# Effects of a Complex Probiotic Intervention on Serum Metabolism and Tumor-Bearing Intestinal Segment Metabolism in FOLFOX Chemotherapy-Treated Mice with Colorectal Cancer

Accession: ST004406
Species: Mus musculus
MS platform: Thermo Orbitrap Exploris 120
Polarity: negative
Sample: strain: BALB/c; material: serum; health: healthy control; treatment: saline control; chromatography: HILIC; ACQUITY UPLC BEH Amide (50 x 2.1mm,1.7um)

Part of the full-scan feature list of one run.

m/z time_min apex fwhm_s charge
202.026 5.01 2.4e4 44 -
203.022 5.01 2.2e4 45 -
278.000 5.02 5.8e5 39 -
355.977 5.02 2.3e5 28 -
307.956 5.02 6.1e4 25 -
326.966 5.03 2.4e4 23 -
174.947 5.06 4.1e4 30 -
244.960 5.07 4.7e4 39 -
116.928 5.08 1.6e5 18 -
295.919 5.08 1.5e5 33 -
227.101 5.08 1.2e5 27 -
248.988 5.08 4.1e4 26 1
281.240 5.08 3.3e4 11 -
374.895 5.08 2.6e4 32 -
296.919 5.08 2.5e4 31 -
103.040 5.10 2.0e5 46 -
166.983 5.10 1.3e5 47 -
969.471 5.10 2.5e4 14 -
141.016 5.11 7.0e5 11 -
247.989 5.11 4.2e5 28 -
1089.152 5.11 2.8e4 6 -
229.979 5.11 2.6e4 20 -
451.874 5.11 2.2e4 22 -
162.893 5.11 2.0e4 20 -
325.966 5.12 1.4e5 26 -
467.140 5.12 2.1e4 35 -
235.953 5.13 2.1e6 46 -
237.950 5.13 1.6e5 43 -
373.897 5.13 1.1e5 25 -
403.944 5.13 4.8e4 22 -
129.055 5.13 3.2e4 48 -
310.854 5.13 3.1e4 20 -
234.913 5.13 2.5e4 28 -
313.930 5.15 1.7e6 36 -
314.929 5.15 3.2e5 38 -
315.926 5.15 1.8e5 35 -
256.919 5.16 3.5e4 39 -
293.890 5.16 3.4e4 15 -
318.847 5.16 2.6e4 22 -
394.904 5.16 2.0e4 18 -
234.921 5.17 4.3e4 27 -
172.957 5.18 9.0e5 49 -
88.988 5.18 2.9e5 9 -
236.952 5.18 2.8e5 41 1
116.928 5.18 2.0e5 8 -
232.978 5.18 1.3e5 38 -
240.870 5.18 9.9e4 28 -
238.869 5.18 7.5e4 28 -
234.871 5.18 7.4e4 26 -
237.870 5.18 7.1e4 24 -
284.919 5.18 4.5e4 17 1
236.870 5.18 4.2e4 22 -
242.872 5.18 4.2e4 30 -
256.960 5.18 3.5e4 54 -
117.928 5.18 2.5e4 16 -
311.855 5.18 2.2e4 14 -
156.001 5.18 2.1e4 42 -
316.847 5.18 2.0e4 21 -
272.882 5.20 8.4e5 44 -
391.907 5.20 5.2e5 21 1
232.924 5.20 3.8e5 37 -
195.905 5.20 3.6e5 22 1
350.860 5.20 1.9e5 19 1
273.882 5.20 1.8e5 45 -
196.994 5.20 1.2e5 64 -
196.903 5.20 1.2e5 17 -
208.934 5.20 1.1e5 40 -
192.911 5.20 1.1e5 50 -
173.957 5.20 9.2e4 52 -
340.930 5.20 8.6e4 11 -
274.879 5.20 8.6e4 45 -
82.954 5.20 7.7e4 12 -
154.947 5.20 7.6e4 50 -
469.884 5.20 7.5e4 19 1
372.970 5.20 6.7e4 16 -
233.923 5.20 6.0e4 37 -
126.905 5.20 4.7e4 16 -
286.910 5.20 4.6e4 23 -
239.871 5.20 4.0e4 22 -
334.896 5.20 3.9e4 24 -
304.927 5.20 3.5e4 29 -
176.895 5.20 3.3e4 12 -
84.951 5.20 3.1e4 13 -
390.832 5.20 3.1e4 19 -
292.945 5.20 3.0e4 27 -
306.856 5.20 2.7e4 12 -
396.864 5.20 2.2e4 19 -
292.891 5.21 1.5e5 20 -
310.901 5.21 1.0e5 20 1
174.954 5.21 5.9e4 52 -
312.856 5.21 4.5e4 15 -
370.868 5.21 4.4e4 13 1
428.837 5.21 4.3e4 15 1
309.855 5.21 3.0e4 19 -
426.893 5.21 2.2e4 8 -
387.832 5.21 2.1e4 14 -
316.925 5.21 2.1e4 40 -
388.831 5.21 2.1e4 18 -
294.887 5.21 2.1e4 27 -
444.904 5.22 4.5e4 16 1
337.897 5.22 3.5e4 38 -
210.931 5.24 4.7e4 38 -
288.908 5.26 2.0e4 20 -
254.960 5.28 3.3e4 43 -
522.885 5.40 2.5e4 27 -
417.904 5.44 2.1e4 35 -
440.884 5.46 2.5e4 27 -
116.928 5.47 7.5e4 5 -
516.877 5.47 2.2e4 30 1
418.901 5.48 6.9e4 35 -
434.874 5.50 3.5e4 35 -
500.903 5.50 2.0e4 29 -
538.860 5.53 3.1e4 32 1
254.881 5.54 2.7e4 27 -
252.884 5.54 2.5e4 32 -
116.928 5.55 8.1e4 5 -
419.900 5.55 2.0e4 31 -
270.888 5.57 4.8e4 41 -
141.017 5.62 3.6e5 8 -
194.901 5.64 3.3e4 7 -
141.016 5.75 3.6e5 7 -
223.872 5.79 2.0e4 17 -
116.928 5.89 1.9e5 18 -
